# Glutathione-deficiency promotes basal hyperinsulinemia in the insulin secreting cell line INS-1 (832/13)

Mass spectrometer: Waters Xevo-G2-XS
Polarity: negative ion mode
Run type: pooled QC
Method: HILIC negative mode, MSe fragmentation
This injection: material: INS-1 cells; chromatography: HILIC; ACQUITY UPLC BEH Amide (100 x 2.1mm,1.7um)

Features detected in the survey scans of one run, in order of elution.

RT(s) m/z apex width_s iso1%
196 390.106 5.1e3 7 40
196 726.429 3.1e3 6 -
196 233.926 2.5e3 15 -
197 308.140 3.5e4 4 -
197 576.340 2.3e4 4 -
197 723.411 1.1e4 4 -
197 512.266 4.9e3 4 -
197 360.113 4.6e3 6 -
197 445.296 4.4e3 5 -
198 549.102 2.3e4 3 -
198 188.083 2.0e4 4 -
198 237.090 2.0e4 10 -
198 156.041 9.5e3 6 -
198 318.205 9.5e3 4 -
198 388.104 7.5e3 7 -
198 317.201 7.4e3 6 -
198 268.799 5.6e3 21 -
198 272.113 5.3e3 5 -
198 713.475 4.8e3 6 48
198 312.105 4.3e3 13 -
198 151.025 3.9e3 5 -
198 270.797 3.7e3 25 -
198 290.071 3.4e3 6 -
199 674.387 2.1e4 4 -
199 485.088 1.4e4 3 -
199 349.148 1.2e4 4 -
199 445.148 2.2e3 19 -
200 411.105 5.9e3 4 -
201 144.869 1.2e4 18 -
201 146.865 1.2e4 18 -
201 180.051 9.5e3 7 -
201 303.051 6.1e3 7 -
201 641.208 6.0e3 5 -
201 189.054 5.9e3 15 -
201 413.115 3.6e3 22 -
201 826.373 2.3e3 13 -
202 365.163 4.7e4 5 19
202 308.201 4.3e4 4 -
202 359.170 2.9e4 3 -
202 260.069 2.1e4 5 -
202 168.013 2.0e4 3 -
202 553.123 7.8e3 5 -
202 313.115 7.4e3 6 -
202 313.235 7.3e3 5 -
202 135.030 6.9e3 4 -
202 745.367 6.8e3 6 -
202 189.050 6.6e3 10 -
202 329.257 4.7e3 7 -
202 148.862 4.2e3 19 -
202 555.117 3.3e3 5 -
202 328.255 3.1e3 8 -
202 499.151 2.5e3 12 -
202 407.156 2.3e3 8 -
202 826.364 2.2e3 11 -
203 124.989 3.1e4 4 -
203 343.212 2.7e4 5 23
203 276.103 2.2e4 5 -
203 227.066 1.3e4 31 -
203 154.946 1.3e4 15 -
203 488.091 1.1e4 3 -
203 79.956 1.0e4 4 -
203 282.960 1.0e4 5 -
203 344.974 9.4e3 40 -
203 459.259 7.9e3 4 -
203 341.230 5.3e3 4 -
203 124.007 5.3e3 5 -
203 368.012 4.8e3 8 -
203 448.949 4.5e3 41 -
203 148.038 4.4e3 6 -
203 355.244 3.9e3 5 -
203 387.054 3.4e3 13 -
203 405.150 3.3e3 15 -
203 394.123 3.3e3 7 -
203 422.979 3.1e3 24 -
203 150.054 2.9e3 9 -
203 335.080 2.8e3 15 -
203 379.107 2.5e3 9 -
203 407.901 2.4e3 24 -
203 128.033 2.3e3 7 -
203 445.137 2.2e3 8 -
203 483.154 2.2e3 22 -
204 225.172 6.7e4 3 -
204 312.907 6.5e4 5 22
204 276.930 6.5e4 5 18
204 257.924 6.3e4 4 -
204 380.906 5.7e4 4 -
204 330.918 5.2e4 5 23
204 210.016 4.6e4 4 -
204 259.921 4.5e4 5 -
204 300.968 3.7e4 11 -
204 214.913 3.5e4 5 14
204 222.990 3.1e4 28 -
204 224.168 3.1e4 4 -
204 260.919 3.0e4 5 -
204 379.907 2.6e4 4 -
204 404.941 2.3e4 5 -
204 336.899 2.1e4 5 -
204 275.936 1.4e4 5 -
204 381.904 1.3e4 4 -
204 311.910 1.3e4 5 -
